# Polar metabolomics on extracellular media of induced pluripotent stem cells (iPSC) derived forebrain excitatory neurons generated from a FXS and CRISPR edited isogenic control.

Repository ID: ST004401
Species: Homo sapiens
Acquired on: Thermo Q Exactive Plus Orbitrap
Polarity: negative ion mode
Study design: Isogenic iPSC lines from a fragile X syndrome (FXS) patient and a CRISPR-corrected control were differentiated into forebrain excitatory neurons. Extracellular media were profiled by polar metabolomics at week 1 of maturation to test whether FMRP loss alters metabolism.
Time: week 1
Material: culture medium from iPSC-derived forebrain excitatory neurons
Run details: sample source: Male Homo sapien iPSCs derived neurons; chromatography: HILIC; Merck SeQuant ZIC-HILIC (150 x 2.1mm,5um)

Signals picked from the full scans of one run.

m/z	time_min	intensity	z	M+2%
316.024	7.03	4.6e4	-	-
94.037	7.03	4.3e4	-	-
115.003	7.03	3.6e4	-	-
84.027	7.03	2.9e4	-	-
119.035	7.05	3.4e4	-	-
189.089	7.05	2.9e4	-	-
117.019	7.08	1.2e5	-	-
200.057	7.08	8.5e4	-	-
278.074	7.08	4.3e4	-	-
118.003	7.08	4.3e4	-	-
149.035	7.08	4.0e4	-	-
187.081	7.08	3.8e4	-	-
84.019	7.08	3.3e4	-	-
114.018	7.10	9.5e4	-	-
155.035	7.10	7.3e4	-	-
147.030	7.10	6.8e4	-	-
104.024	7.10	6.6e4	-	-
182.046	7.10	6.2e4	-	-
176.046	7.10	6.0e4	-	-
151.062	7.10	6.0e4	-	-
115.014	7.10	5.7e4	-	-
190.062	7.10	5.2e4	-	-
177.041	7.10	5.1e4	-	-
149.054	7.10	4.8e4	-	-
220.083	7.10	4.6e4	-	-
147.055	7.10	4.4e4	-	-
144.019	7.10	4.4e4	-	-
115.029	7.10	4.3e4	-	-
119.043	7.10	4.2e4	-	-
187.073	7.10	4.1e4	-	-
219.088	7.10	3.9e4	-	-
97.003	7.10	3.9e4	-	-
108.032	7.10	3.8e4	-	-
181.051	7.10	3.5e4	-	-
174.041	7.10	3.4e4	-	-
197.057	7.10	3.3e4	-	-
149.082	7.10	3.2e4	-	-
262.085	7.10	2.9e4	-	-
272.057	7.10	3.5e4	-	-
260.063	7.12	7.6e4	-	-
100.003	7.12	5.1e4	-	-
120.065	7.12	4.5e4	-	-
168.049	7.12	4.0e4	-	-
207.088	7.12	3.6e4	-	-
96.044	7.12	3.4e4	-	-
151.075	7.12	3.0e4	-	-
256.079	7.12	3.0e4	-	-
117.054	7.12	3.0e4	-	-
170.071	7.12	2.9e4	-	-
72.992	7.12	2.9e4	-	-
135.044	7.15	1.6e5	-	-
278.061	7.15	3.6e4	-	-
342.120	7.15	6.1e4	1	-
215.067	7.17	8.6e4	-	-
173.957	7.17	4.2e4	-	-
166.017	7.17	3.7e4	-	-
131.060	7.17	3.3e4	-	-
107.049	7.17	3.3e4	-	-
238.870	7.17	3.1e4	-	-
74.992	7.20	1.2e5	-	-
156.942	7.20	7.5e4	-	-
218.068	7.20	4.4e4	-	-
251.101	7.20	3.2e4	-	-
80.010	7.20	3.2e4	-	-
140.977	7.20	3.1e4	-	-
101.023	7.22	1.6e5	-	-
154.946	7.22	1.4e5	-	-
172.097	7.22	7.2e4	-	-
222.098	7.22	4.3e4	-	-
228.932	7.24	5.1e4	-	-
220.007	7.24	4.9e4	-	-
148.961	7.24	3.2e4	-	-
132.867	7.27	1.3e5	-	-
100.984	7.27	7.8e4	-	-
180.957	7.27	6.7e4	-	-
468.129	7.27	6.2e4	-	-
122.966	7.27	5.4e4	-	-
129.018	7.27	5.1e4	-	-
140.965	7.27	4.9e4	-	-
90.932	7.27	4.7e4	-	-
123.901	7.27	4.6e4	-	-
108.044	7.27	4.6e4	-	-
71.013	7.27	4.4e4	-	-
131.043	7.27	4.3e4	-	-
158.126	7.27	3.0e4	-	-
164.038	7.29	1.3e5	-	-
194.905	7.29	5.3e4	-	-
206.046	7.29	5.3e4	-	-
222.915	7.29	4.4e4	-	-
240.871	7.30	3.7e4	-	-
246.930	7.30	3.0e4	-	-
162.959	7.32	1.2e5	-	-
167.020	7.32	5.0e4	-	-
104.024	7.32	3.8e4	-	-
94.040	7.32	3.5e4	-	-
126.019	7.32	3.2e4	-	-
151.039	7.34	4.9e4	-	-
140.918	7.34	4.1e4	-	-
97.003	7.34	3.5e4	-	-
174.030	7.34	3.3e4	-	-
